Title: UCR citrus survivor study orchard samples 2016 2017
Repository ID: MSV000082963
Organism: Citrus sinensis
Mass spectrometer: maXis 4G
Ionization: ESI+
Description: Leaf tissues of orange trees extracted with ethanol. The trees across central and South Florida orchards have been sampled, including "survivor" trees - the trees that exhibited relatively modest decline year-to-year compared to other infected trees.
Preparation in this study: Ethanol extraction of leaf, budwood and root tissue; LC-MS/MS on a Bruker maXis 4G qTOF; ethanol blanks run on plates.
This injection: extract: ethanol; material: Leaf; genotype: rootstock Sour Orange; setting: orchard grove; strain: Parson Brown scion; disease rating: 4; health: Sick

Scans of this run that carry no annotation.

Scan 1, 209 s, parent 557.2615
133.0291=5%, 151.0409=14%, 157.0663=5%, 159.0774=5%, 161.0921=9%, 203.1066=6%, 207.0705=5%, 255.1394=33%, 271.1324=6%, 273.1512=100%, 274.1493=25%, 279.0900=5%, 291.1595=30%, 292.1610=6%, 327.1550=5%, 399.1893=6%, 417.1925=11%, 435.1997=28%, 436.1986=6%, 447.1178=6%, 453.2188=5%, 555.1923=7%

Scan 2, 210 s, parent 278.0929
119.0864=30%, 124.9919=26%, 133.0642=55%, 142.9997=58%, 159.0842=32%, 161.0106=51%, 161.0974=25%, 161.1310=23%, 173.0961=26%, 185.0135=32%, 187.1112=41%, 203.0257=45%, 221.0326=25%, 222.0889=30%, 226.0710=55%, 235.0456=25%, 235.0723=100%, 244.0775=31%, 245.0325=30%, 263.0455=48%, 265.0794=28%, 278.0953=52%

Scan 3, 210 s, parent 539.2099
95.0834=2%, 162.0541=2%, 167.0328=8%, 177.0538=3%, 207.0650=3%, 273.1477=3%, 281.0779=8%, 299.0902=4%, 338.0936=2%, 349.1068=2%, 363.1410=2%, 367.1107=3%, 391.1801=2%, 394.4379=2%, 413.1828=3%, 435.1620=9%, 436.1638=3%, 453.1747=58%, 454.1770=15%, 537.2062=2%, 537.2602=4%, 539.2133=100%

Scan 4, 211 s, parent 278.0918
98.9766=15%, 124.9908=17%, 125.0585=12%, 125.9928=11%, 171.0410=12%, 173.0980=11%, 179.0238=15%, 189.1236=22%, 190.0533=15%, 197.0329=11%, 213.0838=14%, 215.0747=13%, 217.0614=24%, 226.0714=100%, 235.0728=99%, 244.0777=34%, 246.0840=13%, 256.1006=16%, 263.0511=11%, 265.1039=15%, 269.0845=29%, 278.0892=26%

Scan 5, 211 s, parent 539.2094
137.0576=4%, 145.0277=3%, 145.0504=4%, 167.0350=3%, 173.0966=4%, 199.0275=3%, 206.1229=5%, 229.0849=6%, 265.0706=4%, 281.0809=13%, 299.0816=4%, 318.1235=4%, 393.1500=4%, 435.1572=8%, 453.1734=89%, 454.1783=20%, 455.1436=3%, 456.1924=3%, 536.1487=4%, 536.6974=4%, 537.2126=5%, 539.2100=100%

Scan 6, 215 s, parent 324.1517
123.1161=31%, 145.0532=20%, 158.9971=59%, 177.0099=30%, 184.9772=16%, 185.1237=29%, 194.0845=17%, 202.9908=26%, 203.0728=16%, 213.0826=19%, 227.0779=18%, 233.0683=27%, 237.0336=19%, 241.0510=21%, 281.0780=31%, 300.1443=32%, 300.3689=18%, 306.1438=23%, 314.1377=29%, 315.1494=100%, 315.6593=16%, 324.1543=60%

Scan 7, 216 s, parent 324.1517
95.0863=12%, 121.0996=9%, 123.1191=15%, 158.9991=9%, 177.0499=13%, 195.0429=10%, 202.9867=9%, 219.0155=10%, 237.0271=10%, 239.0689=10%, 243.1235=18%, 281.0778=21%, 283.1465=11%, 284.1467=11%, 291.1432=10%, 292.1454=12%, 293.1523=17%, 300.1434=20%, 306.1443=44%, 314.1357=19%, 315.1478=100%, 316.1460=15%

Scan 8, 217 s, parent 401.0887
105.0322=100%, 108.0826=8%, 121.0294=8%, 137.1250=7%, 145.1026=8%, 177.0122=19%, 215.1577=10%, 219.1490=8%, 226.0640=11%, 234.0686=9%, 237.0715=8%, 269.0856=11%, 279.0605=10%, 295.2284=8%, 299.0472=9%, 333.1653=12%, 355.0691=11%, 356.0976=8%, 371.1009=13%, 372.0432=9%, 379.0795=10%, 401.0864=8%

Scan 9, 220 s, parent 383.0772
105.0339=100%, 106.0367=6%, 109.0266=10%, 133.0471=6%, 149.1221=6%, 155.0849=10%, 158.9918=6%, 173.0528=6%, 191.1093=7%, 205.0554=6%, 213.0560=7%, 249.0622=9%, 257.1490=9%, 266.0739=7%, 269.2297=6%, 273.1364=6%, 288.8985=7%, 314.7436=7%, 317.0770=6%, 328.6914=6%, 345.2355=19%, 363.0871=8%

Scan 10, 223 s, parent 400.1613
127.0396=3%, 133.0496=3%, 134.0603=100%, 135.0615=7%, 141.9907=4%, 143.0032=6%, 152.0702=6%, 158.9962=5%, 161.0596=3%, 217.1035=4%, 232.9576=4%, 255.0801=3%, 260.1354=3%, 296.1170=29%, 297.1128=6%, 298.1013=4%, 303.1185=4%, 358.8937=4%, 375.1145=3%, 382.6591=5%, 383.1709=5%, 400.1627=28%

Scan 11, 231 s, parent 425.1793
93.0712=5%, 97.0274=6%, 158.9969=5%, 159.9994=5%, 162.0551=6%, 241.0458=6%, 243.0945=6%, 245.0635=10%, 271.0449=8%, 289.0541=58%, 290.0513=5%, 300.0677=5%, 317.0601=5%, 350.1314=5%, 352.9721=7%, 361.0958=16%, 362.0973=7%, 372.1029=6%, 379.1756=5%, 394.0899=10%, 423.1781=7%, 425.1759=100%

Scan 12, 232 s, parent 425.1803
107.0470=6%, 140.0681=8%, 179.1016=7%, 229.0882=7%, 234.1919=6%, 235.0721=6%, 245.0609=6%, 263.0976=6%, 266.1093=7%, 280.0682=7%, 289.0555=51%, 299.8779=9%, 324.9160=7%, 326.1474=7%, 345.0872=6%, 361.0881=12%, 375.0728=6%, 375.1097=7%, 381.1851=9%, 381.2224=10%, 401.0179=6%, 425.1756=100%
